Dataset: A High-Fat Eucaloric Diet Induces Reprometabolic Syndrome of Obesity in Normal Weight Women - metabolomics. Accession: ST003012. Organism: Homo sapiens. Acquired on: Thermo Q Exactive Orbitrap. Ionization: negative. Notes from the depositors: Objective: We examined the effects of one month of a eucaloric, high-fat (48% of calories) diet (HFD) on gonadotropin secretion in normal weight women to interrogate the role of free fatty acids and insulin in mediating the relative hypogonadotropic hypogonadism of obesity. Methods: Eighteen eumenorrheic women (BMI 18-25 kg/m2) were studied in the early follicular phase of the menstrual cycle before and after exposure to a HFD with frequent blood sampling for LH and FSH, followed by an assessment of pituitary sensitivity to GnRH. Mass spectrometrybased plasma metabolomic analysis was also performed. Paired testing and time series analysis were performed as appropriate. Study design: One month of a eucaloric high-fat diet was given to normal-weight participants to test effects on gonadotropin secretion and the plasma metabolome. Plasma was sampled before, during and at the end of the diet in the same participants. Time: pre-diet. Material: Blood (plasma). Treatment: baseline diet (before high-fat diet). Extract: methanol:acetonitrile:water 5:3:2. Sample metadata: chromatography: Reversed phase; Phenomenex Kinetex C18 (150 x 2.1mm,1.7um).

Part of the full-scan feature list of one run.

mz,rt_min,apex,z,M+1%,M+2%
608.319,1.94,1.8e5,-,-,-
542.337,1.94,1.7e5,-,-,-
305.216,1.94,1.7e5,-,-,-
323.190,1.94,1.6e5,-,-,-
810.530,1.94,1.3e5,-,-,-
441.253,1.94,1.1e5,-,-,-
788.544,1.94,9.2e4,1,55,-
136.039,1.94,9.0e4,-,-,-
305.033,1.94,8.8e4,-,-,-
720.898,1.94,8.1e4,2,83,-
240.945,1.94,7.8e4,-,-,-
393.172,1.94,6.8e4,-,-,-
842.553,1.94,6.4e4,-,-,-
624.315,1.94,5.6e4,-,-,-
108.005,1.94,5.5e4,-,-,-
530.303,1.94,5.0e4,-,-,-
100.984,1.94,5.0e4,-,-,-
227.129,1.94,4.0e4,-,-,-
313.115,1.94,3.1e5,-,-,-
253.093,1.94,2.3e5,-,-,-
156.066,1.94,1.4e5,-,-,-
612.261,1.94,8.6e4,-,-,-
596.498,1.94,8.3e4,-,-,-
184.949,1.94,5.7e4,-,-,-
329.197,1.94,4.5e4,-,-,-
256.192,1.94,4.3e4,-,-,-
172.062,1.94,4.2e4,-,-,-
205.107,1.94,3.8e4,-,-,-
238.102,1.94,3.8e4,-,-,-
201.149,1.95,1.1e5,-,-,-
367.216,1.95,8.8e4,-,-,-
208.109,1.95,3.9e5,-,-,-
303.200,1.95,2.6e5,-,-,-
162.099,1.95,2.4e5,-,-,-
165.091,1.95,1.5e5,-,-,-
480.310,1.95,1.4e5,-,-,-
500.279,1.95,1.1e5,-,-,-
151.039,1.95,1.1e5,-,-,-
115.919,1.95,1.0e5,-,-,-
287.150,1.95,5.0e4,-,-,-
582.379,1.96,3.6e5,-,-,-
786.530,1.96,3.1e5,1,44,-
407.208,1.96,2.1e5,-,-,-
307.195,1.96,2.1e5,-,-,-
834.530,1.96,1.8e5,1,52,24
622.335,1.96,1.5e5,1,34,-
602.347,1.96,1.4e5,-,-,-
557.329,1.96,1.3e5,-,-,-
636.351,1.96,1.2e5,-,-,-
885.551,1.96,1.2e5,1,65,-
588.331,1.96,1.2e5,-,-,-
779.564,1.96,1.1e5,-,-,-
183.102,1.96,8.8e4,-,-,-
760.514,1.96,7.0e4,-,-,-
284.104,1.96,6.6e4,-,-,-
203.046,1.96,6.3e4,-,-,-
609.322,1.96,5.7e4,-,-,-
295.086,1.96,5.6e4,-,-,-
838.561,1.96,4.8e4,-,-,-
761.582,1.96,4.7e4,-,-,-
112.986,1.96,4.5e4,-,-,-
99.007,1.96,4.3e4,-,-,-
343.995,1.96,3.9e4,-,-,-
337.206,1.96,2.5e5,-,-,-
238.098,1.97,7.2e4,-,-,-
150.001,1.97,3.3e5,-,-,-
199.133,1.97,2.0e5,-,-,-
208.105,1.97,1.9e5,-,-,-
209.102,1.97,1.7e5,-,-,-
381.232,1.97,1.4e5,-,-,-
333.208,1.97,1.0e5,-,-,-
224.121,1.97,8.8e4,-,-,-
806.591,1.97,4.7e4,-,-,-
764.545,1.97,4.1e4,-,-,-
294.179,1.97,4.0e4,-,-,-
257.176,1.98,2.2e5,-,-,-
321.211,1.99,1.6e5,-,-,-
604.363,1.99,1.3e5,1,38,-
425.258,1.99,8.6e4,-,-,-
351.221,1.99,8.5e4,-,-,-
200.094,1.99,5.2e4,-,-,-
497.129,1.99,4.4e4,-,-,-
776.545,1.99,3.5e5,1,53,-
778.561,1.99,2.2e5,-,-,-
580.327,1.99,1.7e5,1,29,-
803.565,1.99,1.2e5,-,-,-
433.263,1.99,1.1e5,-,-,-
277.145,1.99,1.1e5,-,-,-
590.348,1.99,9.9e4,-,-,-
419.248,1.99,9.9e4,-,-,-
371.084,1.99,7.6e4,-,-,-
375.258,1.99,6.6e4,-,-,-
419.230,1.99,6.4e4,-,-,-
652.384,1.99,6.2e4,-,-,-
894.548,1.99,5.5e4,-,-,-
417.232,1.99,5.0e4,-,-,-
908.564,1.99,4.4e4,-,-,-
664.383,1.99,4.4e4,-,-,-
143.045,1.99,4.4e4,-,-,-
554.302,1.99,4.2e4,-,-,-
497.261,1.99,4.0e4,-,-,-
283.192,2.00,2.4e5,1,19,-
152.034,2.00,1.3e5,-,-,-
353.217,2.00,6.5e4,-,-,-
225.113,2.00,5.9e4,-,-,-
305.180,2.00,5.0e4,-,-,-
343.071,2.00,4.8e4,-,-,-
183.067,2.00,4.0e4,-,-,-
112.050,2.00,3.8e4,-,-,-
199.170,2.00,2.0e5,-,-,-
473.283,2.00,1.4e5,-,-,-
211.127,2.00,1.3e5,-,-,-
632.319,2.00,1.2e5,1,38,-
583.382,2.00,1.2e5,-,-,-
646.335,2.00,1.1e5,-,-,-
504.310,2.00,7.6e4,-,-,-
636.262,2.00,7.2e4,-,-,-
357.087,2.00,6.0e4,-,-,-
290.198,2.00,6.0e4,-,-,-
125.023,2.00,5.1e4,-,-,-
395.248,2.00,4.4e4,-,-,-
275.075,2.00,4.3e4,-,-,-
638.369,2.00,4.3e4,-,-,-
141.010,2.00,3.7e4,-,-,-
744.554,2.00,3.5e4,-,-,-
343.213,2.01,1.1e5,-,-,-
373.242,2.01,7.4e4,-,-,-
270.208,2.02,1.3e5,-,-,-
197.118,2.02,5.0e4,-,-,-
108.044,2.02,4.2e4,-,-,-
528.274,2.02,4.9e4,-,-,-
268.192,2.03,5.3e4,-,-,-
299.198,2.03,4.4e4,-,-,-
478.295,2.03,2.2e5,1,29,-
431.248,2.03,5.9e4,-,-,-
257.133,2.03,4.3e4,-,-,-
111.044,2.03,3.6e4,-,-,-
660.351,2.04,6.4e4,-,-,-
666.400,2.04,5.1e4,-,-,-
311.014,2.04,4.8e4,-,-,-
281.140,2.04,4.4e4,-,-,-
599.321,2.04,4.1e4,-,-,-
647.338,2.04,3.1e4,-,-,-
215.165,2.04,2.6e5,-,-,-
153.091,2.04,2.4e5,-,-,-
297.047,2.04,2.0e5,-,-,-
313.121,2.04,6.6e4,-,-,-
315.058,2.04,6.3e4,-,-,-
680.416,2.04,5.0e4,-,-,-
276.992,2.04,3.6e4,-,-,-
433.237,2.04,3.6e4,-,-,-
297.207,2.04,3.2e4,-,-,-
209.118,2.05,2.5e5,-,-,-
215.051,2.05,1.6e5,-,-,-
504.110,2.05,1.0e5,-,-,-
155.107,2.05,9.4e4,-,-,-
191.107,2.05,8.7e4,-,-,-
552.332,2.05,8.2e4,-,-,-
125.096,2.05,8.1e4,-,-,-
269.176,2.05,7.6e4,-,-,-
521.119,2.05,6.5e4,-,-,-
181.123,2.05,4.1e4,-,-,-
407.246,2.05,4.0e4,-,-,-
291.161,2.06,8.4e4,-,-,-
626.347,2.06,8.3e4,-,-,-
505.106,2.06,5.9e4,-,-,-
507.158,2.06,5.4e4,-,-,-
422.258,2.06,4.8e4,-,-,-
213.149,2.06,2.1e5,-,-,-
612.332,2.06,6.2e4,-,-,-
327.218,2.06,3.9e4,-,-,-
503.109,2.07,2.7e5,-,-,-
311.118,2.07,1.7e5,-,-,-
299.187,2.07,7.4e4,-,-,-
371.226,2.07,6.2e4,-,-,-
248.961,2.07,6.2e4,-,-,-
319.195,2.07,5.1e4,-,-,-
628.363,2.07,4.5e4,-,-,-
281.176,2.07,4.4e4,-,-,-
285.171,2.07,3.6e4,-,-,-
313.166,2.07,3.5e4,-,-,-
331.192,2.07,3.2e4,-,-,-
802.561,2.07,2.5e5,-,-,-
425.131,2.07,1.1e5,-,-,-
469.193,2.07,1.1e5,-,-,-
435.279,2.07,8.5e4,-,-,-
538.316,2.07,6.5e4,-,-,-
359.119,2.07,5.5e4,-,-,-
224.027,2.08,2.3e5,-,-,-
225.025,2.08,1.5e5,-,-,-
210.078,2.08,7.8e4,-,-,-
91.021,2.08,7.4e4,-,-,-
567.351,2.08,6.0e4,-,-,-
117.045,2.08,5.1e4,-,-,-
191.093,2.08,5.1e4,-,-,-
286.203,2.08,1.7e5,-,-,-
285.066,2.08,1.4e5,-,-,-
226.181,2.08,7.6e4,-,-,-
262.976,2.08,6.2e4,-,-,-
272.187,2.08,4.1e4,-,-,-
112.986,2.08,4.0e4,-,-,-
524.279,2.08,3.7e4,-,-,-
295.228,2.08,3.6e4,-,-,-
446.171,2.09,3.5e5,-,-,-
431.177,2.09,1.9e5,1,26,-
271.192,2.09,1.2e5,-,-,-
445.193,2.09,1.0e5,-,-,-
116.924,2.09,7.5e4,-,-,-
197.191,2.09,3.8e4,-,-,-
465.305,2.10,2.5e5,1,36,-
373.135,2.10,4.9e4,-,-,-
157.061,2.10,4.8e4,-,-,-
421.149,2.10,1.1e5,-,-,-
164.950,2.10,8.9e4,-,-,-
353.184,2.10,6.6e4,-,-,-
448.168,2.10,4.5e4,-,-,-
277.145,2.11,1.4e5,-,-,-
339.236,2.11,8.1e4,-,-,-
167.107,2.11,2.1e5,-,-,-
391.271,2.11,4.7e4,-,-,-
487.198,2.11,4.3e4,-,-,-
468.192,2.12,3.7e5,-,-,-
580.363,2.12,3.7e5,1,34,-
417.268,2.12,3.6e5,-,-,-
282.208,2.12,3.6e5,1,16,-
403.253,2.12,2.9e5,1,26,24
419.152,2.12,2.9e5,1,24,-
359.263,2.12,2.6e5,1,20,-
566.348,2.12,2.0e5,-,-,-
447.170,2.12,1.3e5,-,-,-
421.263,2.12,1.2e5,-,-,-
368.163,2.12,1.1e5,-,-,-
239.165,2.12,9.6e4,-,-,-
481.266,2.12,8.8e4,-,-,-
407.284,2.12,8.6e4,-,-,-
102.955,2.12,8.2e4,-,-,-
400.250,2.12,8.1e4,-,-,-
367.198,2.12,7.7e4,-,-,-
225.186,2.12,7.2e4,-,-,-
379.198,2.12,6.8e4,-,-,-
497.168,2.12,6.7e4,-,-,-
319.177,2.12,5.7e4,-,-,-
347.226,2.12,5.3e4,-,-,-
233.155,2.12,4.4e4,-,-,-
93.511,2.12,4.1e4,-,-,-
401.303,2.12,3.9e4,-,-,-
198.931,2.12,3.6e4,-,-,-
357.247,2.12,1.3e5,-,-,-
219.102,2.12,5.2e4,-,-,-
98.043,2.12,4.5e4,-,-,-
331.249,2.12,4.0e4,-,-,-
193.123,2.13,2.0e5,-,-,-
493.336,2.13,6.6e4,-,-,-
341.252,2.13,5.8e4,-,-,-
829.575,2.13,5.3e4,-,-,-
467.208,2.13,4.9e4,-,-,-
470.190,2.13,4.7e4,-,-,-
305.178,2.13,4.0e4,-,-,-
418.271,2.14,8.0e4,-,-,-
309.208,2.14,1.1e5,-,-,-
91.842,2.14,4.3e4,-,-,-
521.259,2.15,3.8e4,-,-,-
211.134,2.15,2.7e5,-,-,-
72.992,2.15,5.4e4,-,-,-
229.181,2.16,3.0e5,1,17,-
459.203,2.16,2.5e5,1,32,-
876.577,2.16,1.2e5,-,-,-
487.420,2.16,1.0e5,-,-,-
463.329,2.16,9.7e4,-,-,-
283.110,2.16,8.8e4,-,-,-
361.242,2.16,4.9e4,-,-,-
792.577,2.16,3.9e5,-,-,-
285.207,2.16,2.0e5,-,-,-
828.570,2.16,1.9e5,-,-,-
433.152,2.16,1.5e5,-,-,-
225.110,2.16,1.2e5,-,-,-
868.602,2.16,1.0e5,-,-,-
371.244,2.16,8.3e4,-,-,-
213.186,2.16,7.9e4,-,-,-
93.399,2.16,7.9e4,-,-,-
112.050,2.16,6.7e4,-,-,-
160.070,2.16,4.6e4,-,-,-
459.276,2.16,4.6e4,-,-,-
176.046,2.16,4.5e4,-,-,-
297.207,2.16,4.4e4,-,-,-
142.050,2.16,3.9e4,-,-,-
197.097,2.17,5.8e4,-,-,-
428.874,2.18,9.0e4,-,-,-
91.020,2.18,8.7e4,-,-,-
430.871,2.18,7.1e4,-,-,-
327.218,2.18,7.0e4,-,-,-
241.084,2.18,5.4e4,-,-,-
480.310,2.18,5.0e4,-,-,-
277.184,2.18,4.7e4,-,-,-
434.154,2.18,4.3e4,-,-,-
474.879,2.19,5.0e4,-,-,-
225.149,2.19,1.3e5,-,-,-
431.177,2.19,1.2e5,-,-,-
335.223,2.19,5.8e4,-,-,-
892.602,2.19,5.4e4,-,-,-
223.118,2.19,4.5e4,-,-,-
91.021,2.20,3.8e5,-,-,-
867.595,2.20,2.5e5,-,-,-
793.580,2.20,1.9e5,-,-,-
253.181,2.20,1.6e5,-,-,-
359.084,2.20,1.3e5,-,-,-
804.576,2.20,1.2e5,1,54,-
353.208,2.20,1.2e5,-,-,-
316.075,2.20,8.4e4,-,-,-
445.193,2.20,7.5e4,-,-,-
816.577,2.20,4.1e5,-,-,-
842.586,2.20,3.3e5,-,-,-
890.593,2.20,2.1e5,-,-,-
297.047,2.20,2.1e5,-,-,-
132.019,2.20,6.2e4,-,-,-
806.591,2.20,6.0e4,-,-,-
844.607,2.20,5.6e4,-,-,-
871.692,2.20,5.6e4,-,-,-
151.070,2.20,4.7e4,-,-,-
504.164,2.21,2.3e5,-,-,-
545.264,2.21,1.4e5,-,-,-
411.385,2.21,1.3e5,-,-,-
505.160,2.21,1.2e5,-,-,-
535.405,2.21,7.2e4,-,-,-
381.196,2.21,6.7e4,-,-,-
854.586,2.21,6.2e4,-,-,-
329.234,2.21,5.1e4,-,-,-
375.274,2.21,4.5e4,-,-,-
365.243,2.21,4.1e4,-,-,-
203.057,2.21,4.8e4,-,-,-
373.260,2.21,3.8e4,-,-,-
405.305,2.22,3.8e5,-,-,-
257.176,2.22,3.6e5,-,-,-
612.407,2.22,1.0e5,-,-,-
343.268,2.22,8.8e4,-,-,-
391.271,2.22,7.1e4,-,-,-
269.249,2.22,5.2e4,-,-,-
239.165,2.22,5.0e4,-,-,-
351.185,2.22,5.0e4,-,-,-
241.181,2.22,2.3e5,-,-,-
315.254,2.22,1.5e5,-,-,-
367.225,2.22,1.3e5,-,-,-
351.181,2.22,6.1e4,-,-,-
375.269,2.22,5.4e4,-,-,-
223.028,2.22,4.9e4,-,-,-
391.289,2.23,3.3e5,1,23,-
653.359,2.23,7.7e4,-,-,-
94.028,2.23,6.1e4,-,-,-
159.030,2.23,6.0e4,-,-,-
821.611,2.23,4.5e4,-,-,-
131.070,2.23,4.4e4,-,-,-
90.008,2.24,3.0e5,-,-,-
818.592,2.24,2.5e5,1,40,-
817.580,2.24,2.1e5,-,-,-
853.580,2.24,1.5e5,-,-,-
891.596,2.24,1.1e5,-,-,-
421.300,2.24,9.7e4,-,-,-
728.552,2.24,7.3e4,-,-,-
299.223,2.24,7.1e4,-,-,-
129.029,2.24,6.1e4,-,-,-
137.054,2.24,5.7e4,-,-,-
160.935,2.24,5.4e4,-,-,-
96.066,2.24,5.2e4,-,-,-
340.204,2.24,4.9e4,-,-,-
477.344,2.24,1.2e5,-,-,-
579.412,2.24,8.8e4,-,-,-
501.435,2.25,1.4e5,-,-,-
239.126,2.25,1.0e5,-,-,-
253.142,2.25,5.9e4,-,-,-
313.182,2.25,1.3e5,-,-,-
243.197,2.26,2.5e5,-,-,-
449.295,2.26,2.4e5,-,-,-
227.201,2.26,1.9e5,-,-,-
295.228,2.26,1.6e5,-,-,-
406.308,2.26,9.4e4,-,-,-
237.150,2.26,7.3e4,-,-,-
307.202,2.26,6.2e4,-,-,-
611.405,2.26,2.3e5,-,-,-
255.197,2.26,2.1e5,-,-,-
521.389,2.26,1.1e5,-,-,-
354.203,2.26,1.1e5,-,-,-
820.607,2.26,1.0e5,-,-,-
343.171,2.26,7.8e4,-,-,-
267.197,2.26,6.2e4,-,-,-
345.283,2.26,5.4e4,-,-,-
347.263,2.26,4.9e4,-,-,-
293.213,2.26,4.3e4,-,-,-
221.154,2.27,5.1e4,-,-,-
253.181,2.27,7.9e4,-,-,-
375.274,2.27,4.6e4,-,-,-
148.087,2.29,6.3e4,-,-,-
168.077,2.29,5.7e4,-,-,-
431.319,2.30,1.0e5,-,-,-
233.155,2.30,3.2e5,-,-,-
429.301,2.30,1.0e5,-,-,-
843.591,2.30,9.7e4,-,-,-
531.249,2.30,8.0e4,-,-,-
141.029,2.30,4.0e4,-,-,-
467.233,2.31,3.0e5,-,-,-
313.239,2.31,2.7e5,1,24,-
